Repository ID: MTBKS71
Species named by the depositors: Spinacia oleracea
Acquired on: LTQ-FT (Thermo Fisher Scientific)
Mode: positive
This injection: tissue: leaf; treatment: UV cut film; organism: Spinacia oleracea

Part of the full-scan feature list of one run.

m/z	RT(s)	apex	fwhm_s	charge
249.206	650	9.4e3	38	-
691.067	652	1.4e4	10	-
552.854	652	1.3e4	15	-
502.597	652	9.5e3	8	-
394.900	652	8.3e3	7	-
499.613	655	1.7e4	29	-
425.267	655	8.8e3	17	-
1105.666	655	8.5e3	17	-
691.640	657	1.9e4	27	2
789.767	657	1.3e4	7	-
394.891	657	9.4e3	22	-
409.020	659	1.2e4	41	-
193.035	660	1.7e4	31	-
552.813	662	1.2e4	8	-
425.243	662	8.3e3	9	-
210.061	664	2.6e4	12	1
789.719	664	1.1e4	12	-
787.152	665	1.4e4	29	2
234.061	665	1.3e4	10	-
883.165	665	1.1e4	24	-
552.829	667	1.4e4	19	-
801.309	667	1.2e4	45	-
394.879	667	1.1e4	16	-
502.573	667	1.0e4	21	-
460.691	667	1.0e4	16	-
1105.631	667	9.3e3	13	-
921.367	667	8.8e3	16	-
614.244	669	1.5e4	16	-
552.824	669	1.1e4	16	-
906.932	671	1.7e4	38	2
350.117	671	1.2e4	21	-
425.246	673	8.7e3	21	-
691.032	674	1.5e4	24	-
789.748	674	1.2e4	28	-
614.254	676	1.5e4	21	-
425.255	676	9.0e3	18	-
541.281	678	8.4e3	28	-
691.001	678	8.4e3	17	-
552.817	681	1.2e4	25	-
394.872	681	8.9e3	23	-
691.017	683	1.2e4	10	-
789.730	683	9.1e3	12	-
308.082	686	1.5e4	10	-
691.044	686	1.4e4	22	-
789.764	686	1.1e4	27	-
614.259	686	1.0e4	10	-
350.117	688	1.5e4	20	-
540.947	690	1.3e4	22	3
789.794	692	8.0e3	13	-
614.264	697	1.4e4	18	-
552.839	697	1.1e4	20	-
812.420	698	9.3e3	22	-
350.117	700	1.6e4	15	-
691.036	708	1.3e4	5	-
789.753	708	9.5e3	7	-
308.092	712	1.3e4	5	-
308.081	713	2.8e4	28	2
403.097	713	2.1e4	6	2
614.290	713	1.2e4	13	-
691.076	713	1.2e4	8	-
789.799	713	1.1e4	8	-
394.899	713	9.9e3	26	-
552.862	713	9.4e3	32	-
614.299	715	9.0e3	12	-
552.870	715	8.1e3	8	-
556.138	716	1.7e4	8	-
325.043	718	1.7e4	9	-
691.058	718	1.5e4	25	-
425.272	718	9.4e3	12	-
921.402	718	8.8e3	43	-
460.713	718	8.4e3	12	-
540.613	722	2.2e4	56	1
552.842	728	2.7e4	8	-
921.383	728	2.4e4	6	-
612.075	728	2.4e4	11	1
552.835	728	2.1e4	18	-
1105.647	728	2.0e4	8	-
394.894	728	1.8e4	6	-
552.850	728	1.7e4	6	-
691.057	728	1.7e4	8	-
425.270	728	1.5e4	6	-
425.265	728	1.4e4	8	-
460.703	728	1.4e4	18	-
502.588	728	1.2e4	9	-
460.709	728	1.2e4	15	-
539.604	728	9.7e3	16	-
551.353	728	8.7e3	71	-
215.845	728	8.4e3	13	-
308.583	730	2.5e4	5	-
691.036	730	2.5e4	9	-
614.256	730	2.4e4	9	-
425.257	730	2.0e4	11	-
394.884	730	1.9e4	8	-
460.695	730	1.6e4	6	-
368.557	730	1.4e4	8	-
502.595	730	8.7e3	37	-
535.189	731	2.0e4	6	-
789.751	731	1.7e4	13	-
394.873	731	1.7e4	5	-
502.574	731	1.5e4	11	-
368.550	731	1.2e4	9	-
394.879	731	1.1e4	24	-
350.117	733	1.8e4	32	1
424.102	733	1.2e4	15	-
394.092	733	1.1e4	6	-
691.068	736	1.2e4	16	-
364.066	738	1.8e4	9	-
1118.725	738	1.3e4	26	-
540.613	740	2.1e4	23	3
614.281	740	1.1e4	16	-
245.077	745	2.4e4	9	-
350.117	745	1.6e4	14	-
385.129	747	2.4e4	7	-
636.086	749	2.0e4	9	-
404.924	751	1.1e4	12	-
286.104	752	2.0e4	13	-
1105.637	752	9.9e3	14	-
502.578	752	9.8e3	24	-
173.128	754	1.7e4	7	-
489.147	754	9.2e3	11	-
321.166	756	2.5e4	10	-
614.295	756	2.2e4	14	-
425.282	756	1.3e4	11	-
394.906	756	1.2e4	17	-
410.202	756	8.3e3	9	-
173.128	758	2.5e4	9	-
1232.792	758	1.9e4	12	1
502.591	758	1.7e4	12	-
380.301	758	1.7e4	12	-
425.267	758	1.5e4	14	-
502.602	758	1.4e4	20	-
132.102	758	1.4e4	9	-
691.103	758	8.9e3	10	-
132.102	758	8.3e3	10	-
552.847	759	2.3e4	17	-
173.129	759	1.9e4	10	-
460.707	759	1.5e4	17	-
614.272	761	2.7e4	23	-
691.045	761	2.6e4	12	-
789.762	761	2.1e4	14	-
394.888	761	1.6e4	19	-
376.162	763	2.0e4	8	-
529.226	763	1.3e4	15	-
219.134	763	8.1e3	10	-
434.214	764	1.7e4	12	-
404.924	764	1.0e4	15	-
182.081	766	2.4e4	7	1
540.613	766	1.9e4	19	3
691.075	770	1.7e4	7	-
552.864	770	1.6e4	10	-
789.797	770	1.6e4	7	-
502.606	770	1.2e4	8	-
921.426	770	1.0e4	7	-
696.236	771	2.8e4	10	1
573.146	771	1.2e4	7	-
552.229	771	8.5e3	10	-
350.117	774	1.9e4	20	1
612.209	776	1.3e4	50	-
691.036	778	2.8e4	17	-
614.253	778	2.7e4	12	-
552.831	778	2.4e4	14	-
789.750	778	2.2e4	19	-
646.256	778	2.0e4	7	-
425.256	778	1.7e4	21	-
502.574	778	1.7e4	17	-
921.368	778	1.5e4	26	-
368.558	778	1.1e4	17	-
173.129	780	2.7e4	7	-
495.160	780	2.6e4	7	-
1232.792	780	2.1e4	10	1
614.260	780	1.9e4	26	-
380.301	780	1.8e4	10	-
425.264	780	1.6e4	19	-
394.884	780	1.6e4	14	-
350.117	780	1.5e4	7	-
269.805	780	8.5e3	27	-
789.774	781	2.8e4	14	-
552.845	781	2.6e4	17	-
1105.664	781	2.1e4	15	-
502.583	781	2.0e4	14	-
460.701	781	1.8e4	12	-
502.590	781	1.7e4	12	-
132.102	781	1.6e4	12	-
132.102	781	1.3e4	5	-
236.184	781	1.1e4	22	-
1382.062	783	2.1e4	19	-
921.396	783	2.0e4	22	-
394.892	783	1.8e4	17	-
425.276	783	1.4e4	27	-
368.568	783	1.3e4	14	-
268.108	783	1.2e4	5	-
460.694	785	1.6e4	17	-
425.260	785	1.2e4	9	-
691.022	787	2.0e4	16	-
552.822	787	1.6e4	7	-
1105.627	787	1.4e4	20	-
269.102	787	1.3e4	9	-
394.878	787	1.2e4	9	-
362.086	788	2.3e4	9	-
610.212	790	1.1e4	51	-
